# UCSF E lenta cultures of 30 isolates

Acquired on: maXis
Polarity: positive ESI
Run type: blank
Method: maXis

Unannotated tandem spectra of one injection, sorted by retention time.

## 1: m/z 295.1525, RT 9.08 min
INTENSE	293.1356, 295.1519
MODERATE	114.0631, 123.0430, 167.1419, 179.1087, 195.0901, 223.1003, 237.1083, 282.0612, 283.0317, 293.1705
FAINT	80.9485, 99.0470, 109.1005, 120.0909, 126.9687, 142.9790, 146.0521, 161.1368, 174.9892, 179.0782, 181.0956, 205.1575, 226.9882, 235.0951, 236.1055, 238.1494, 249.1015, 249.1566, 250.1882, 259.2139, 267.0629, 277.1316, 281.0515, 293.2022

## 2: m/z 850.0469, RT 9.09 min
INTENSE	807.9999
MODERATE	185.9482, 255.1157, 271.1151, 675.9803, 808.9996, 850.0391
FAINT	113.0610, 115.0744, 123.0396, 137.0591, 191.0694, 195.1075, 209.0845, 227.9304, 233.0164, 236.9615, 244.9254, 248.9218, 281.2523, 293.1397, 319.9389, 320.9287, 323.1460, 329.1650, 358.9366, 379.2083, 383.2011, 401.1812, 449.9750, 515.2720, 543.9619, 563.9619, 655.9814, 846.4290, 848.4302

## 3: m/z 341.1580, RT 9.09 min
INTENSE	341.1548
MODERATE	97.0647, 99.0456, 101.0602, 109.0651, 109.0996, 113.0602, 119.0888, 121.1043, 122.0750, 123.0449, 123.0825, 133.0987, 135.0183, 137.0568, 149.1345, 150.1013, 153.0872, 154.1734, 155.0738, 166.0594, 169.0460, 169.0883, 174.1003, 181.0841, 183.0647, 207.1046, 209.0822, 210.0853, 211.0921, 237.1127, 255.1288, 339.1416, 339.1856, 339.2235, 339.3559

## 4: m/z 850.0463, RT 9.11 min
INTENSE	808.0024
MODERATE	123.0410, 211.0942, 675.9911, 809.0028
FAINT	99.0473, 137.0596, 157.1234, 165.9418, 175.9848, 181.0821, 183.0600, 209.0829, 212.9136, 225.9332, 227.9260, 228.9111, 234.9615, 235.9739, 245.9373, 250.9083, 255.1231, 331.1790, 423.2008, 443.2280, 459.2216, 807.9067, 808.0784, 847.4122, 848.4234

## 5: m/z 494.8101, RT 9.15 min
INTENSE	99.0428, 137.0569, 363.7891, 471.7956, 493.2319
MODERATE	80.0229, 83.0496, 97.0646, 101.0578, 107.0868, 109.1039, 115.0767, 123.0405, 124.1199, 183.0650, 191.1059, 195.0994, 211.0927, 223.0877, 251.1338, 255.1205, 265.0907, 267.1237, 277.1512, 279.1567, 318.7907, 321.1718, 323.1383, 325.1595, 336.8028, 381.8000, 404.2849, 408.7953, 444.8069, 489.8043, 492.2387

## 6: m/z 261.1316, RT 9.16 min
INTENSE	261.1340
FAINT	83.0759, 113.0461, 113.0564, 125.0940, 126.0606, 127.0733, 130.9736, 136.9885, 137.0938, 142.0839, 157.0434, 157.9858, 165.1280, 193.0042, 202.1212, 203.0352, 204.9808, 214.1193, 219.8787, 258.7142

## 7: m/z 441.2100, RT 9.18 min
INTENSE	123.0424, 123.0822, 137.0578, 163.0777, 195.1027, 207.0989, 367.1693, 439.2275, 441.2136
MODERATE	80.0225, 95.0456, 97.0637, 113.0594, 121.0620, 121.0991, 124.1195, 135.1162, 138.0657, 139.0827, 148.0787, 153.0901, 165.0893, 167.0666, 171.0618, 181.0857, 211.0957, 221.1196, 235.1372, 251.1237, 253.1485, 267.1216, 309.1633, 311.1502, 329.1645, 351.1841, 439.1971

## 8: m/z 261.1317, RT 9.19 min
INTENSE	261.1323
MODERATE	176.9932
FAINT	141.1604, 144.9761, 172.0883, 193.0855, 205.1207, 217.1197

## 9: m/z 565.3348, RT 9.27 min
INTENSE	565.3340
MODERATE	123.0403, 310.3129
FAINT	97.0631, 99.0436, 101.0571, 111.0794, 114.0651, 123.0834, 127.0745, 139.0397, 139.1131, 140.1487, 151.1105, 153.1341, 165.0563, 187.0604, 205.0900, 207.0999, 209.0704, 211.0936, 235.0918, 237.1104, 265.1879, 282.2798, 291.1555, 295.1584, 299.3141, 305.1697, 309.3221, 345.1475, 563.2457, 563.2794, 563.3428, 563.3690, 563.5455

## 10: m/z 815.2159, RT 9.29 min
INTENSE	299.0626, 355.0700
MODERATE	147.0650, 149.0447, 197.0805, 207.0324, 221.0858, 225.0413, 239.0953, 248.9896, 265.0235, 266.9991, 281.0509, 282.0580, 285.0114, 300.0652, 326.9715, 341.0163, 356.0770, 357.0668, 359.0296, 429.0895, 503.1272, 813.4013
FAINT	123.0416, 137.0572, 209.0795, 237.1092, 240.1014, 255.1191, 268.9974, 301.0594, 416.0353, 504.1079, 811.4305, 812.4112

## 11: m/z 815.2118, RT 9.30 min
INTENSE	299.0612, 355.0711
MODERATE	149.0461, 221.0861, 239.0941, 267.0027, 281.0488, 282.0532, 285.0135, 326.9652, 356.0724, 357.0684, 359.0266, 429.0882
FAINT	123.0417, 123.0804, 147.0642, 151.0222, 167.0570, 207.0338, 212.0661, 222.0920, 225.0384, 240.1010, 248.9880, 250.9677, 268.9890, 300.0659, 301.0588, 324.9853, 341.0143, 344.9723, 415.0366, 430.0896, 503.1120, 504.1010

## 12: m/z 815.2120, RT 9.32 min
INTENSE	299.0616, 355.0711
MODERATE	95.0488, 97.0637, 115.0756, 123.0800, 149.0451, 181.0845, 191.0007, 207.0341, 221.0834, 223.0631, 239.0952, 250.9684, 255.1299, 266.9991, 268.1210, 281.0505, 285.0074, 295.1054, 295.1491, 356.0742, 357.0626, 359.0294, 387.2137, 425.1793, 429.0903, 453.2085, 457.2496, 811.4307, 813.3791, 813.4197
FAINT	150.0430, 199.0062, 300.0646, 418.9927

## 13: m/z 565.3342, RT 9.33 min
INTENSE	565.3362
MODERATE	97.0648, 123.0810, 137.0956, 183.1004, 282.2777, 310.3106, 563.2670
FAINT	95.0480, 101.0567, 111.0806, 115.0727, 139.1138, 151.0766, 151.1477, 165.0538, 166.0905, 169.1591, 181.0797, 197.0769, 200.0792, 209.0786, 211.0907, 224.0911, 234.1179, 234.1535, 263.1951, 281.2888, 283.2814, 300.2997, 309.1676, 322.2304, 327.3363, 359.1641, 563.3664, 563.4106

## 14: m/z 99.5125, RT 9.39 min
INTENSE	78.9993, 88.0040
MODERATE	79.9962, 89.0021, 97.0084, 98.0033

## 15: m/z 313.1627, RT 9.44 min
INTENSE	313.1626
MODERATE	81.0690, 86.0689, 95.0853, 97.0665, 99.0494, 101.0595, 101.9051, 107.0871, 109.0658, 109.1062, 113.0584, 114.0644, 119.0910, 121.1005, 123.0469, 123.0808, 124.0438, 137.0600, 137.0980, 139.1501, 151.1503, 168.9593, 169.0874, 172.1198, 179.0704, 181.0783, 183.0653, 184.0637, 219.1391, 237.1177, 255.1200, 255.1600, 275.1970, 311.1479, 311.1898

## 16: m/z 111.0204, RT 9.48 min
INTENSE	78.9996, 88.0044, 97.0093
MODERATE	83.9970, 89.0028, 98.0021, 106.0143, 109.0195
FAINT	79.9960, 80.0880, 84.9695, 88.0478, 93.0009, 98.9960, 99.0123

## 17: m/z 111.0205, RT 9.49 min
INTENSE	78.9991, 88.0044, 97.0099
MODERATE	79.9965, 83.9975, 89.0014, 98.0044, 106.0167
FAINT	84.9927, 87.9569, 91.0036, 93.0015, 94.9416, 100.0202

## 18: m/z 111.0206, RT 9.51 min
INTENSE	78.9993, 88.0045, 97.0093
MODERATE	79.9955, 83.9969, 89.0028, 98.0038, 100.0115, 106.0149, 109.0212
FAINT	93.0032, 101.0120, 107.0137

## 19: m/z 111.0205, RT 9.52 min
INTENSE	88.0044, 97.0096
MODERATE	78.9992, 79.9959, 83.9960, 89.0016, 98.0025, 100.0141, 106.0156, 109.0189
FAINT	93.0041, 98.9976, 101.0101, 107.0121, 111.0215

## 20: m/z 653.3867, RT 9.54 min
INTENSE	653.3865
FAINT	81.0705, 97.0652, 111.0801, 113.0628, 121.0990, 124.0951, 127.0792, 131.0707, 131.0892, 137.0557, 139.0757, 155.0315, 157.0834, 163.0674, 169.0871, 170.9950, 179.0721, 183.0638, 195.0569, 197.0800, 221.1183, 223.0917, 233.1549, 253.1479, 254.1109, 255.1155, 277.1401, 277.2585, 283.2633, 313.1593, 329.1644, 345.1544, 490.3477, 650.4503, 651.3178

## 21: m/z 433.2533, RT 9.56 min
INTENSE	113.0637, 123.0804, 433.2594
MODERATE	83.0492, 95.0842, 97.0638, 101.0621, 109.0643, 111.0450, 111.0835, 115.0701, 119.0841, 123.0481, 124.0496, 125.0575, 131.0730, 135.0422, 139.0740, 149.0960, 151.1522, 153.0637, 161.0907, 178.0994, 185.0877, 211.0448, 213.1116, 215.1250, 241.0965, 278.1476, 283.1201, 317.0120, 321.1638, 390.2816, 391.3983, 411.3600, 431.3517

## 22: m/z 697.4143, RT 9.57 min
INTENSE	697.4119
MODERATE	123.0808, 695.4164
FAINT	81.0703, 97.0676, 101.0713, 105.0002, 107.0189, 111.0056, 121.0692, 123.0436, 145.9398, 152.0802, 162.9747, 179.0713, 183.0565, 193.0188, 196.0366, 197.0801, 207.0950, 209.0742, 211.0989, 293.1742, 295.1505, 311.2931, 375.2648, 383.1673, 385.1950, 391.2484, 399.2065, 411.1735, 419.1829, 427.2227, 435.2474, 695.3033, 695.3607

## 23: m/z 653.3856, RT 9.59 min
INTENSE	653.3845
MODERATE	97.0648, 111.0808, 123.0409
FAINT	97.1058, 98.0674, 116.0672, 122.0462, 123.0800, 137.0569, 139.1157, 153.0901, 157.0907, 165.1056, 166.1387, 167.1129, 173.1357, 177.0818, 179.1046, 195.1012, 209.0756, 223.1110, 238.1170, 253.1457, 255.1220, 315.1941, 323.1830, 329.1539, 333.1852, 339.1433, 345.1451, 354.1967, 387.2332, 407.2170, 602.4686, 650.6542

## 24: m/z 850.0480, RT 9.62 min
INTENSE	808.0005
MODERATE	675.9777, 809.0049
FAINT	101.0622, 123.0409, 181.0827, 197.0814, 227.9256, 228.9100, 236.9573, 245.9408, 247.9307, 248.9129, 255.1180, 411.9355, 415.1995, 485.2354, 655.9758, 850.0516

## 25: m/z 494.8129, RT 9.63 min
INTENSE	95.0859, 97.0655, 101.0635, 109.1001, 113.0573, 123.0441, 123.0826, 151.1468, 195.0962, 249.1460, 363.7958, 381.8010, 424.8084, 426.8028, 471.7940, 472.7953, 487.8077, 489.8215, 493.2446
MODERATE	81.0690, 95.0523, 109.0685, 121.0999, 151.0743, 172.8602, 181.0824, 193.0836, 228.8028, 274.7972, 276.9000, 293.1342, 318.7913, 365.1613, 435.2353, 490.8046, 492.3370

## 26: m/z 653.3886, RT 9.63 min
INTENSE	653.3860
MODERATE	123.0421
FAINT	95.0854, 99.0429, 111.0454, 115.0759, 121.1014, 122.0704, 137.0613, 137.0972, 149.0991, 157.0843, 165.0596, 169.0156, 183.0956, 217.0393, 217.1113, 221.1150, 227.0897, 237.1171, 239.0889, 255.1211, 269.1380, 279.1226, 283.2621, 293.1318, 313.1575, 315.1358, 330.1578, 339.1582, 343.1710, 345.1521, 367.1732, 383.2015, 391.2073, 607.3762

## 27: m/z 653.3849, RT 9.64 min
INTENSE	653.3875
MODERATE	99.0450
FAINT	95.0845, 97.0643, 99.0786, 115.0781, 116.1066, 123.0788, 137.0598, 142.9765, 153.0658, 191.0696, 193.0819, 195.0614, 195.1016, 197.0477, 208.1046, 209.0792, 215.0208, 215.0907, 237.1095, 241.1252, 251.1275, 253.1097, 311.1439, 321.1354, 323.1467, 325.1740, 379.2680, 397.1792, 407.1699, 407.2409, 495.3210, 607.3848, 650.3190, 651.3290

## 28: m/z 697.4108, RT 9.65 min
INTENSE	697.4137
MODERATE	311.2947
FAINT	85.0675, 97.0642, 105.0026, 113.0635, 115.0753, 123.0148, 123.0442, 123.0796, 123.1173, 127.0839, 129.0534, 137.0587, 137.0967, 169.0880, 177.0913, 180.0762, 181.0823, 184.0721, 211.1028, 221.0706, 237.1082, 251.1234, 255.1179, 273.0675, 287.1391, 319.2180, 329.1561, 369.1856, 383.1691, 393.2297, 423.2416, 429.3124, 694.6130, 695.4387

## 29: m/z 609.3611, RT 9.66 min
INTENSE	609.3600
MODERATE	97.0649, 99.0437
FAINT	83.0468, 83.0853, 95.0487, 95.0876, 97.1061, 101.0642, 115.0784, 123.0400, 123.0825, 137.0564, 137.0950, 141.0947, 163.0777, 179.0676, 179.0981, 183.0636, 184.0770, 193.0843, 205.0915, 227.1289, 231.0689, 277.1384, 285.1272, 294.1426, 309.1657, 311.1435, 329.1580, 369.1842, 371.1026, 552.3197, 605.4819, 606.3557, 607.3140

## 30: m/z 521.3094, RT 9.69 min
INTENSE	521.3080
MODERATE	101.0592, 109.1004, 123.0802, 165.1711, 299.0652
FAINT	81.0699, 85.0285, 91.0549, 97.1006, 99.0431, 100.1205, 111.1196, 113.0615, 119.0828, 120.0817, 137.0991, 151.1459, 187.0909, 208.1092, 213.1152, 229.0369, 233.1556, 245.0793, 253.8985, 260.0911, 263.1637, 269.0468, 270.3177, 277.1862, 289.1500, 359.1302, 418.2888, 518.2637, 518.3952, 519.3113

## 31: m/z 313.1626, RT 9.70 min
INTENSE	121.1009, 123.0809, 183.0642, 239.1305, 311.1466, 313.1666
MODERATE	83.0089, 93.0738, 95.0491, 96.0889, 99.0449, 109.1014, 121.0613, 129.0723, 137.0591, 137.1318, 139.0757, 143.0777, 151.1127, 153.1632, 178.9609, 179.0686, 181.0819, 184.9730, 191.1052, 195.1044, 220.1435, 233.8514, 237.1100, 239.0864, 251.8690, 253.1086, 254.1551, 257.2120, 260.2230, 275.1672

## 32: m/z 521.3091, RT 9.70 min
INTENSE	521.3107
MODERATE	83.0859, 101.0617, 111.0823, 123.0386, 123.0800, 139.0764, 283.1223
FAINT	95.0879, 97.0667, 99.0403, 113.0591, 115.0740, 141.1204, 155.1093, 167.0714, 169.1110, 170.0534, 174.9927, 179.0827, 181.1239, 183.1117, 186.9814, 189.1657, 193.0853, 199.0361, 199.1017, 205.1988, 237.1100, 255.1684, 303.1944, 377.2642, 419.1907, 518.2840, 519.2496, 519.3383

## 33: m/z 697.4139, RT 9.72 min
INTENSE	697.4125
MODERATE	109.0648, 123.0822
FAINT	97.1039, 99.0434, 109.0993, 123.1194, 127.1485, 138.0627, 161.1030, 165.0915, 169.0900, 174.9867, 178.0951, 183.0604, 197.0134, 197.0791, 199.0046, 207.1005, 209.0779, 211.0951, 225.1437, 228.0966, 237.1099, 249.1087, 250.1033, 311.2953, 312.2950, 329.1605, 369.1578, 387.2196, 409.2214, 417.3243, 598.4928, 640.6044, 695.3599

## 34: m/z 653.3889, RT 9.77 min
INTENSE	653.3865
FAINT	83.0844, 97.0647, 99.0443, 109.1012, 113.0602, 115.0762, 119.0885, 123.0414, 123.0814, 137.0967, 153.0899, 155.0769, 157.0851, 170.0559, 181.0801, 183.0989, 197.0797, 197.1140, 213.1499, 217.1052, 275.2075, 323.1399, 329.1581, 335.1812, 345.1883, 353.1535, 369.1962, 385.1888, 403.1969, 455.2542, 591.5731, 650.4440, 650.6498, 651.3289, 651.4303

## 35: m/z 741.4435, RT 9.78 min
INTENSE	741.4375
MODERATE	123.0804, 215.0171, 471.2546
FAINT	85.0942, 97.0660, 109.0992, 122.1049, 123.1136, 125.0669, 125.0911, 130.0965, 133.1091, 135.1168, 141.0920, 157.0865, 180.0815, 181.0912, 193.0852, 201.0153, 205.9919, 209.0787, 223.0964, 237.1167, 255.1203, 271.1144, 287.1469, 300.0676, 415.1873, 423.2371, 425.2051, 439.2003, 441.2195, 737.4622, 738.3405, 739.6962

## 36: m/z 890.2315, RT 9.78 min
INTENSE	149.0449, 221.0829, 355.0730, 359.0313, 429.0966
MODERATE	121.0621, 123.0434, 147.0645, 150.0502, 162.1056, 181.0895, 185.9146, 190.9983, 207.0315, 225.0432, 239.0963, 266.0198, 266.9992, 281.0488, 285.0102, 299.0628, 300.0583, 313.1071, 313.1662, 341.0164, 343.0177, 356.0828, 361.0179, 376.8591, 400.9785, 416.0427, 430.0860, 431.0929, 455.2245, 483.2494, 489.0639

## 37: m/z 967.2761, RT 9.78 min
INTENSE	266.9965, 281.0526, 355.0722, 371.1079, 372.0993, 429.0893, 430.0881
MODERATE	147.0681, 209.0144, 221.0823, 223.0654, 224.0656, 225.0433, 227.0387, 250.9676, 265.0174, 265.1516, 268.9961, 282.0562, 285.0095, 299.0596, 300.0616, 324.9918, 341.0216, 342.0235, 342.9944, 356.0737, 357.0635, 359.0273, 360.0275, 373.0973, 373.1194, 415.0176, 431.0897, 445.1174, 446.1136

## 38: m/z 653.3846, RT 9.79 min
INTENSE	653.3851
FAINT	80.0577, 95.0870, 112.0498, 112.9885, 121.1038, 123.0472, 123.0770, 125.0611, 135.0464, 139.0762, 150.0643, 153.0899, 155.1115, 161.9959, 162.9921, 193.1238, 195.1390, 197.0780, 205.1983, 207.1082, 235.0995, 241.0102, 253.1112, 329.1610, 330.1747, 353.1756, 381.1497, 381.1900, 403.1922, 415.2178, 419.1952, 464.1013, 650.3040, 651.3182, 651.3654

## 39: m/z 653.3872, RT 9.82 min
INTENSE	653.3899
MODERATE	97.0648, 113.0611
FAINT	109.1043, 111.0819, 123.0421, 126.0644, 137.0582, 137.0937, 137.1347, 138.0981, 152.0797, 155.0623, 157.0875, 161.9783, 198.9971, 203.0200, 209.0740, 215.0278, 220.9883, 223.0947, 235.1329, 239.1459, 251.1223, 295.1470, 311.1432, 315.1778, 329.1615, 345.1563, 353.1135, 397.1533, 411.2367, 419.1826, 458.2870, 559.4498, 579.3175

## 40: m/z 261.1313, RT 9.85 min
INTENSE	261.1317
MODERATE	183.1000
FAINT	97.0617, 99.0439, 104.9831, 110.0691, 111.0800, 113.0603, 116.9836, 117.9600, 119.0825, 121.0618, 124.1167, 138.0935, 138.1326, 145.0485, 149.0974, 149.9786, 157.9835, 174.9884, 177.9921, 181.0041, 184.9879, 193.1129, 209.0101, 237.0054
